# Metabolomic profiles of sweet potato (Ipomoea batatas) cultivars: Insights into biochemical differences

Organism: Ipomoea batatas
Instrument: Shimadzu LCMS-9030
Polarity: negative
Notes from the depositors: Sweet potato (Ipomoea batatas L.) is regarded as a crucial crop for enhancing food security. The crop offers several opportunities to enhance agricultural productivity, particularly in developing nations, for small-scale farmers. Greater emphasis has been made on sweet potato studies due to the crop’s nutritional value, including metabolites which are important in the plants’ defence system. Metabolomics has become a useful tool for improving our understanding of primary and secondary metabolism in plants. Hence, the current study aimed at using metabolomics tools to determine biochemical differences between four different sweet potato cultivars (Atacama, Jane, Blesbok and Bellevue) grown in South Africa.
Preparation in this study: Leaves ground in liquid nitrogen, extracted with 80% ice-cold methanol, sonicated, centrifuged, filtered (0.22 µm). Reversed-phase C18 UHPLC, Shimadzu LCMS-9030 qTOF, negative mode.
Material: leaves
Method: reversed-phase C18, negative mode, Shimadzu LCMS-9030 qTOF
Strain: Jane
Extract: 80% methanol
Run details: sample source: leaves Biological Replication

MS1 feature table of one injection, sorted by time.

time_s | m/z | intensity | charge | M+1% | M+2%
219 | 485.1360 | 2.5e3 | - | - | -
219 | 651.2704 | 2.1e3 | - | - | -
219 | 469.1496 | 1.7e3 | - | - | -
219 | 739.3032 | 1.3e3 | - | - | -
219 | 578.1610 | 1.3e3 | - | - | -
219 | 613.0981 | 1.3e3 | - | - | -
219 | 746.2369 | 1.2e3 | - | - | -
219 | 663.1645 | 1.1e3 | - | - | -
219 | 531.3770 | 1.9e3 | - | - | -
219 | 873.2112 | 1.7e3 | - | - | -
219 | 919.2886 | 1.5e3 | 1 | 54 | -
219 | 388.2727 | 1.4e3 | - | - | -
219 | 741.2629 | 1.1e3 | - | - | -
219 | 531.6027 | 2.4e3 | - | - | -
219 | 531.7323 | 2.2e3 | - | - | -
219 | 532.7630 | 1.4e3 | - | - | -
219 | 532.3715 | 1.3e3 | - | - | -
219 | 942.2738 | 1.2e3 | 1 | 67 | -
220 | 759.2597 | 4.3e3 | 1 | 48 | -
220 | 341.0897 | 2.7e3 | - | - | -
220 | 307.0803 | 1.2e3 | - | - | -
220 | 691.2651 | 2.3e3 | - | - | -
220 | 638.2467 | 1.2e3 | - | - | -
220 | 577.1571 | 3.5e3 | - | - | -
220 | 491.1403 | 2.7e3 | - | - | -
220 | 771.1833 | 1.6e3 | - | - | -
220 | 911.1936 | 1.6e3 | - | - | -
220 | 601.1230 | 1.5e3 | - | - | -
220 | 693.2794 | 1.5e3 | - | - | -
220 | 455.1056 | 1.3e3 | - | - | -
220 | 882.2043 | 1.1e3 | - | - | -
220 | 866.2076 | 1.7e3 | - | - | -
220 | 913.2038 | 1.4e3 | - | - | -
220 | 626.1892 | 1.2e3 | - | - | -
221 | 473.1308 | 2.9e3 | - | - | -
221 | 903.2108 | 1.6e3 | - | - | -
221 | 751.1591 | 1.5e3 | - | - | -
221 | 472.1550 | 1.5e3 | - | - | -
221 | 733.1632 | 1.4e3 | - | - | -
221 | 633.1401 | 1.2e3 | - | - | -
221 | 387.1308 | 1.1e3 | - | - | -
221 | 757.1972 | 2.0e3 | - | - | -
221 | 532.0382 | 1.5e3 | - | - | -
221 | 903.2249 | 1.4e3 | - | - | -
221 | 531.7214 | 1.4e3 | - | - | -
221 | 379.0675 | 1.3e3 | - | - | -
221 | 727.2470 | 1.3e3 | - | - | -
221 | 761.1977 | 1.3e3 | - | - | -
221 | 775.1761 | 1.2e3 | - | - | -
221 | 719.2220 | 1.2e3 | - | - | -
221 | 722.1708 | 1.1e3 | - | - | -
221 | 755.2786 | 4.3e3 | 1 | 42 | 16
221 | 675.1780 | 2.9e3 | - | - | -
221 | 532.2360 | 2.6e3 | - | - | -
221 | 387.2698 | 1.6e3 | - | - | -
221 | 623.1608 | 1.5e3 | - | - | -
221 | 793.1723 | 1.5e3 | - | - | -
221 | 407.0547 | 1.4e3 | - | - | -
221 | 865.1859 | 2.5e3 | - | - | -
221 | 679.2079 | 1.9e3 | - | - | -
221 | 622.1563 | 1.9e3 | - | - | -
221 | 692.1658 | 1.4e3 | - | - | -
221 | 601.1733 | 1.3e3 | - | - | -
221 | 782.1953 | 1.2e3 | - | - | -
222 | 897.2108 | 4.6e3 | - | - | -
222 | 369.0828 | 2.9e3 | - | - | -
222 | 653.1841 | 2.3e3 | - | - | -
222 | 743.1846 | 2.1e3 | - | - | -
222 | 365.1817 | 1.9e3 | - | - | -
222 | 747.1758 | 1.5e3 | - | - | -
222 | 887.2130 | 1.4e3 | - | - | -
222 | 975.2477 | 1.4e3 | - | - | -
222 | 737.1371 | 1.1e3 | - | - | -
222 | 735.2157 | 4.4e3 | 1 | 40 | -
222 | 619.1687 | 3.8e3 | - | - | -
222 | 855.2017 | 1.5e3 | - | - | -
222 | 724.1612 | 1.4e3 | - | - | -
222 | 239.0925 | 1.4e3 | - | - | -
222 | 780.2034 | 1.2e3 | - | - | -
222 | 781.1771 | 1.2e3 | - | - | -
222 | 383.0988 | 4.3e3 | - | - | -
222 | 900.2300 | 3.3e3 | - | - | -
222 | 467.1597 | 3.1e3 | - | - | -
222 | 206.0822 | 2.5e3 | - | - | -
222 | 815.1730 | 1.6e3 | - | - | -
222 | 469.1390 | 1.5e3 | - | - | -
222 | 652.1893 | 3.9e3 | - | - | -
222 | 532.2461 | 3.3e3 | - | - | -
222 | 901.2342 | 3.0e3 | - | - | -
222 | 898.2136 | 2.5e3 | - | - | -
222 | 881.2034 | 1.7e3 | - | - | -
222 | 792.1660 | 1.5e3 | - | - | -
222 | 495.1738 | 1.3e3 | - | - | -
222 | 647.1374 | 1.2e3 | - | - | -
222 | 676.1470 | 4.2e3 | - | - | -
222 | 563.1414 | 3.6e3 | 1 | 37 | -
222 | 531.2541 | 3.5e3 | - | - | -
222 | 883.1977 | 2.7e3 | 1 | 47 | -
222 | 247.0821 | 2.1e3 | - | - | -
222 | 779.2066 | 1.8e3 | - | - | -
222 | 911.2010 | 1.6e3 | - | - | -
222 | 591.1367 | 1.5e3 | - | - | -
222 | 658.1919 | 1.4e3 | - | - | -
222 | 548.1508 | 1.3e3 | - | - | -
222 | 822.1994 | 1.2e3 | - | - | -
222 | 743.2438 | 1.2e3 | - | - | -
222 | 863.1703 | 1.2e3 | - | - | -
222 | 620.1711 | 1.1e3 | - | - | -
223 | 619.1317 | 3.5e3 | 1 | 44 | -
223 | 998.2171 | 3.3e3 | 1 | 70 | -
223 | 375.1311 | 2.9e3 | 1 | 23 | -
223 | 509.0901 | 1.9e3 | - | - | -
223 | 741.1930 | 1.8e3 | - | - | -
223 | 463.1245 | 1.4e3 | - | - | -
223 | 894.2055 | 1.2e3 | - | - | -
223 | 735.1780 | 1.2e3 | - | - | -
223 | 413.1087 | 1.2e3 | - | - | -
223 | 587.2146 | 1.1e3 | - | - | -
223 | 337.0932 | 4.2e3 | 1 | 26 | -
223 | 281.1394 | 3.0e3 | - | - | -
223 | 625.1421 | 1.8e3 | 1 | 54 | -
223 | 977.2036 | 1.6e3 | - | - | -
223 | 261.1345 | 1.4e3 | - | - | -
223 | 411.0399 | 1.2e3 | - | - | -
223 | 421.1669 | 1.2e3 | - | - | -
223 | 912.2185 | 1.2e3 | - | - | -
223 | 810.2038 | 1.2e3 | - | - | -
223 | 593.1496 | 1.2e3 | - | - | -
223 | 791.1642 | 2.7e3 | - | - | -
223 | 821.1977 | 2.4e3 | - | - | -
223 | 514.1348 | 2.2e3 | - | - | -
223 | 491.1204 | 1.9e3 | 1 | 52 | -
223 | 720.1591 | 1.5e3 | - | - | -
223 | 479.2502 | 1.4e3 | - | - | -
223 | 662.1660 | 1.4e3 | - | - | -
223 | 561.1261 | 4.3e3 | - | - | -
223 | 820.1898 | 2.8e3 | - | - | -
223 | 657.1902 | 2.8e3 | - | - | -
223 | 563.1778 | 2.3e3 | 1 | 43 | -
223 | 692.1540 | 2.1e3 | - | - | -
223 | 866.1930 | 1.8e3 | - | - | -
223 | 537.1720 | 1.7e3 | - | - | -
223 | 475.1405 | 1.1e3 | - | - | -
224 | 313.0719 | 4.5e3 | 1 | 23 | -
224 | 678.1788 | 2.7e3 | - | - | -
224 | 543.0798 | 2.5e3 | - | - | -
224 | 587.1056 | 2.1e3 | 1 | 54 | -
224 | 524.1399 | 2.0e3 | - | - | -
224 | 896.2070 | 1.8e3 | - | - | -
224 | 755.1841 | 1.5e3 | 1 | 73 | -
224 | 801.1863 | 1.5e3 | - | - | -
224 | 430.1439 | 1.4e3 | - | - | -
224 | 665.1658 | 1.4e3 | - | - | -
224 | 514.6141 | 1.4e3 | - | - | -
224 | 531.2253 | 1.3e3 | - | - | -
224 | 245.0932 | 4.6e3 | 1 | 18 | -
224 | 927.2219 | 3.5e3 | 1 | 57 | -
224 | 529.1086 | 2.9e3 | - | - | -
224 | 421.1365 | 2.0e3 | - | - | -
224 | 710.1472 | 2.0e3 | - | - | -
224 | 277.0751 | 1.4e3 | - | - | -
224 | 367.2078 | 1.3e3 | - | - | -
224 | 667.1505 | 1.3e3 | - | - | -
224 | 583.2050 | 1.3e3 | - | - | -
224 | 961.2098 | 1.2e3 | - | - | -
224 | 637.1771 | 1.1e3 | - | - | -
224 | 857.2088 | 1.1e3 | - | - | -
224 | 503.1207 | 1.1e3 | - | - | -
224 | 659.1269 | 3.7e3 | 1 | 38 | -
224 | 305.1064 | 2.6e3 | - | - | -
224 | 691.1352 | 2.5e3 | - | - | -
224 | 647.1531 | 2.2e3 | 1 | 51 | -
224 | 809.2022 | 2.1e3 | - | - | -
224 | 600.1374 | 1.6e3 | - | - | -
224 | 735.1676 | 1.5e3 | - | - | -
224 | 719.1502 | 1.5e3 | - | - | -
224 | 738.1799 | 1.3e3 | - | - | -
224 | 772.1777 | 1.2e3 | - | - | -
224 | 925.2069 | 1.2e3 | - | - | -
224 | 881.2181 | 1.1e3 | - | - | -
224 | 725.1730 | 4.0e3 | 1 | 43 | 30
224 | 547.1475 | 3.6e3 | - | - | -
224 | 723.1582 | 3.0e3 | - | - | -
224 | 441.1411 | 2.7e3 | 1 | 27 | -
224 | 753.1699 | 2.1e3 | 1 | 60 | -
224 | 953.2013 | 2.0e3 | 1 | 65 | -
224 | 721.1500 | 2.0e3 | 1 | 59 | -
224 | 635.1493 | 1.9e3 | - | - | -
224 | 895.1969 | 1.9e3 | - | - | -
224 | 975.2421 | 1.8e3 | - | - | -
224 | 433.5990 | 1.8e3 | - | - | -
224 | 839.2302 | 1.8e3 | - | - | -
224 | 523.1139 | 1.7e3 | - | - | -
224 | 885.3411 | 1.7e3 | 1 | 41 | -
224 | 783.1857 | 1.6e3 | - | - | -
224 | 811.2067 | 1.4e3 | - | - | -
224 | 741.1687 | 1.3e3 | - | - | -
224 | 765.3210 | 1.2e3 | - | - | -
224 | 349.1876 | 1.1e3 | - | - | -
225 | 514.1132 | 3.8e3 | - | - | -
225 | 605.1521 | 3.4e3 | 1 | 34 | -
225 | 661.1620 | 3.1e3 | - | - | -
225 | 439.1264 | 3.0e3 | - | - | -
225 | 601.1622 | 2.1e3 | - | - | -
225 | 530.1240 | 1.9e3 | 2 | 40 | -
225 | 562.1292 | 1.7e3 | - | - | -
225 | 557.0990 | 1.6e3 | - | - | -
225 | 598.1562 | 1.6e3 | - | - | -
225 | 465.1179 | 1.5e3 | - | - | -
225 | 553.2061 | 1.5e3 | - | - | -
225 | 357.1192 | 1.4e3 | - | - | -
225 | 675.1367 | 1.4e3 | - | - | -
225 | 437.2029 | 1.3e3 | - | - | -
225 | 592.1314 | 1.2e3 | - | - | -
225 | 690.1497 | 1.2e3 | - | - | -
225 | 971.2268 | 1.2e3 | - | - | -
225 | 784.1763 | 1.1e3 | - | - | -
225 | 607.1652 | 1.1e3 | - | - | -
225 | 663.1725 | 3.5e3 | 1 | 41 | -
225 | 433.1134 | 3.3e3 | - | - | -
225 | 425.1129 | 3.1e3 | 1 | 24 | -
225 | 599.1466 | 2.7e3 | - | - | -
225 | 493.0993 | 2.7e3 | - | - | -
225 | 477.1050 | 2.1e3 | 1 | 37 | -
225 | 297.0985 | 2.0e3 | - | - | -
225 | 383.1387 | 1.9e3 | - | - | -
225 | 785.1632 | 1.8e3 | 1 | 40 | -
225 | 567.1389 | 1.7e3 | 1 | 41 | -
225 | 483.0068 | 1.6e3 | - | - | -
225 | 827.1539 | 1.4e3 | - | - | -
225 | 393.0384 | 1.4e3 | - | - | -
225 | 403.0677 | 2.2e3 | - | - | -
225 | 346.0702 | 1.4e3 | - | - | -
225 | 653.1740 | 1.1e3 | - | - | -
225 | 819.2198 | 3.5e3 | - | - | -
225 | 427.1826 | 2.8e3 | - | - | -
225 | 793.2040 | 2.4e3 | 1 | 49 | -
225 | 519.1185 | 2.2e3 | - | - | -
225 | 881.1814 | 2.1e3 | 1 | 64 | -
225 | 779.2220 | 1.7e3 | 1 | 41 | 47
225 | 957.2330 | 1.7e3 | - | - | -
225 | 806.2146 | 1.5e3 | - | - | -
225 | 538.1062 | 1.4e3 | - | - | -
225 | 985.2138 | 4.1e3 | 1 | 60 | 28
225 | 763.2098 | 3.6e3 | 1 | 47 | -
225 | 955.2168 | 2.9e3 | 1 | 48 | -
225 | 874.1943 | 1.6e3 | 1 | 53 | -
225 | 799.2116 | 1.4e3 | - | - | -
225 | 574.0609 | 1.2e3 | - | - | -
226 | 941.2401 | 2.3e3 | 1 | 57 | 53
226 | 513.0345 | 1.6e3 | - | - | -
226 | 824.2536 | 1.3e3 | - | - | -
226 | 883.2318 | 2.2e3 | 1 | 65 | -
226 | 519.1283 | 2.5e3 | 1 | 31 | -
226 | 516.9862 | 1.9e3 | 2 | 71 | -
226 | 824.2480 | 1.3e3 | - | - | -
227 | 516.3955 | 3.4e3 | - | - | -
227 | 517.7323 | 2.2e3 | - | - | -
227 | 517.2967 | 1.7e3 | - | - | -
227 | 518.2414 | 1.7e3 | - | - | -
227 | 516.9309 | 1.7e3 | - | - | -
227 | 517.3715 | 1.1e3 | - | - | -
227 | 516.5561 | 3.6e3 | 2 | 65 | -
227 | 515.5340 | 3.4e3 | - | - | -
227 | 516.2110 | 2.9e3 | - | - | -
227 | 738.1694 | 2.6e3 | - | - | -
227 | 517.7842 | 1.3e3 | - | - | -
227 | 515.9950 | 3.7e3 | - | - | -
227 | 516.3429 | 3.3e3 | - | - | -
227 | 516.4449 | 1.6e3 | - | - | -
227 | 518.6122 | 1.5e3 | - | - | -
227 | 173.0451 | 1.4e3 | - | - | -
227 | 512.6398 | 1.2e3 | - | - | -
227 | 531.2294 | 1.1e3 | - | - | -
227 | 515.8850 | 4.3e3 | - | - | -
227 | 517.7028 | 3.5e3 | 1 | 29 | -
227 | 516.5288 | 3.1e3 | - | - | -
227 | 516.3664 | 3.0e3 | - | - | -
227 | 516.4228 | 2.4e3 | - | - | -
227 | 517.6216 | 1.7e3 | - | - | -
227 | 516.9564 | 1.5e3 | - | - | -
227 | 518.2480 | 1.3e3 | - | - | -
227 | 516.6641 | 4.2e3 | 1 | 52 | 25
227 | 516.7740 | 3.5e3 | - | - | -
227 | 516.8056 | 3.5e3 | - | - | -
227 | 257.0565 | 2.8e3 | 2 | 30 | -
227 | 517.7599 | 2.4e3 | 1 | 41 | -
227 | 512.7565 | 1.2e3 | - | - | -
228 | 516.6367 | 4.0e3 | - | - | -
228 | 516.7174 | 3.7e3 | - | - | -
228 | 517.5135 | 1.9e3 | - | - | -
228 | 516.9035 | 1.8e3 | - | - | -
228 | 518.2144 | 1.7e3 | 3 | 55 | -
228 | 516.7439 | 4.0e3 | - | - | -
228 | 515.8346 | 4.1e3 | - | - | -
228 | 516.2352 | 3.9e3 | - | - | -
228 | 516.6916 | 3.6e3 | - | - | -
228 | 335.0776 | 2.2e3 | 1 | 24 | -
228 | 516.8739 | 2.0e3 | 3 | 109 | -
228 | 517.8091 | 1.3e3 | - | - | -
228 | 516.5026 | 3.2e3 | 3 | 91 | -
228 | 516.0777 | 3.1e3 | - | - | -
228 | 517.0910 | 2.4e3 | 2 | 98 | -
228 | 517.0189 | 2.3e3 | - | - | -
228 | 517.5568 | 2.3e3 | - | - | -
228 | 511.6132 | 1.7e3 | - | - | -
228 | 821.1082 | 1.4e3 | - | - | -
229 | 516.4733 | 3.1e3 | - | - | -
229 | 517.6439 | 2.7e3 | 1 | 46 | -
229 | 519.2307 | 1.3e3 | - | - | -
229 | 516.6150 | 3.6e3 | - | - | -
229 | 515.5148 | 3.6e3 | - | - | -
229 | 614.0963 | 2.7e3 | 1 | 40 | -
229 | 847.2513 | 1.6e3 | - | - | -
229 | 983.2881 | 2.3e3 | 1 | 65 | -
229 | 927.2640 | 1.2e3 | 1 | 48 | -
230 | 135.0447 | 2.1e3 | - | - | -
230 | 805.2041 | 4.0e3 | 1 | 43 | -
230 | 494.1029 | 1.9e3 | 1 | 30 | -
230 | 694.3007 | 1.6e3 | - | - | -
230 | 531.2385 | 1.6e3 | - | - | -
230 | 514.9141 | 1.2e3 | - | - | -
230 | 597.1026 | 2.5e3 | - | - | -
230 | 927.2570 | 1.5e3 | - | - | -
230 | 301.0356 | 2.9e3 | 1 | 24 | -
230 | 467.1599 | 2.6e3 | 1 | 29 | -
230 | 694.2695 | 1.6e3 | - | - | -
231 | 515.8598 | 3.4e3 | - | - | -
231 | 889.2118 | 2.4e3 | 1 | 30 | -
231 | 433.2083 | 2.4e3 | - | - | -
231 | 411.1333 | 1.4e3 | - | - | -
231 | 693.2660 | 1.2e3 | - | - | -
231 | 814.2220 | 3.1e3 | - | - | -
231 | 985.3021 | 3.1e3 | 1 | 52 | -
231 | 559.0632 | 2.3e3 | - | - | -
231 | 853.1833 | 1.3e3 | 1 | 51 | -
231 | 519.2493 | 1.9e3 | 1 | 33 | -
231 | 661.1608 | 1.8e3 | 1 | 52 | -
231 | 513.2036 | 1.4e3 | - | - | -
231 | 517.3419 | 1.3e3 | - | - | -
231 | 373.0843 | 1.1e3 | - | - | -
231 | 740.1914 | 1.1e3 | - | - | -
231 | 515.0542 | 3.5e3 | - | - | -
231 | 678.1855 | 3.5e3 | 1 | 32 | -
231 | 491.1205 | 2.8e3 | 1 | 26 | -
231 | 985.2462 | 2.0e3 | 1 | 57 | -
231 | 403.1612 | 1.1e3 | - | - | -
232 | 469.1749 | 4.2e3 | - | - | -
232 | 743.1633 | 3.2e3 | 1 | 46 | -
232 | 993.2336 | 2.3e3 | 1 | 62 | -
232 | 515.3303 | 2.1e3 | 3 | 80 | -
232 | 979.2179 | 1.8e3 | - | - | -
232 | 262.1118 | 1.6e3 | - | - | -
232 | 565.2505 | 1.5e3 | 1 | 32 | -
232 | 841.2579 | 1.4e3 | - | - | -
232 | 409.0524 | 1.4e3 | - | - | -
232 | 346.0706 | 1.2e3 | - | - | -
232 | 706.1645 | 1.2e3 | - | - | -
232 | 675.1762 | 1.2e3 | - | - | -
232 | 483.0071 | 4.1e3 | 1 | 31 | -
232 | 291.0907 | 3.3e3 | 1 | 21 | -
232 | 725.1733 | 2.4e3 | - | - | -
232 | 984.1241 | 2.0e3 | 1 | 37 | -
232 | 417.0835 | 1.6e3 | - | - | -
232 | 907.1976 | 1.4e3 | - | - | -
232 | 515.6827 | 2.9e3 | - | - | -
232 | 337.0566 | 1.9e3 | - | - | -
232 | 515.4360 | 1.7e3 | - | - | -
232 | 519.2428 | 1.6e3 | - | - | -
232 | 805.0777 | 1.6e3 | - | - | -
232 | 908.2258 | 1.4e3 | - | - | -
232 | 469.0492 | 2.4e3 | 1 | 27 | -
232 | 903.2023 | 1.5e3 | 1 | 56 | -
232 | 407.0546 | 3.2e3 | 1 | 20 | -
232 | 893.2189 | 2.5e3 | 1 | 55 | -
232 | 601.3807 | 1.4e3 | - | - | -
232 | 470.1779 | 1.2e3 | - | - | -
232 | 909.2169 | 1.2e3 | - | - | -
233 | 973.2073 | 4.1e3 | 1 | 53 | 28
233 | 735.1583 | 3.6e3 | 1 | 52 | -
233 | 983.1214 | 3.1e3 | - | - | -
233 | 439.0890 | 2.9e3 | 1 | 26 | -
233 | 604.1297 | 2.6e3 | - | - | -
233 | 516.2098 | 1.8e3 | - | - | -
233 | 895.1989 | 1.4e3 | - | - | -
233 | 699.0957 | 2.2e3 | - | - | -
233 | 515.4556 | 2.0e3 | - | - | -
233 | 873.1903 | 2.9e3 | - | - | -
233 | 513.1627 | 2.8e3 | - | - | -
233 | 729.1480 | 2.1e3 | 1 | 48 | -
233 | 755.1828 | 1.6e3 | - | - | -
233 | 771.1803 | 1.2e3 | - | - | -
233 | 815.2131 | 2.3e3 | 1 | 51 | -
234 | 464.0927 | 2.8e3 | 1 | 27 | -
234 | 602.2478 | 2.4e3 | 1 | 33 | -
234 | 901.2194 | 2.0e3 | 1 | 47 | -
234 | 874.1931 | 1.5e3 | 1 | 68 | -
234 | 900.2272 | 1.3e3 | - | - | -
234 | 805.1685 | 2.9e3 | - | - | -
234 | 405.5845 | 1.6e3 | - | - | -
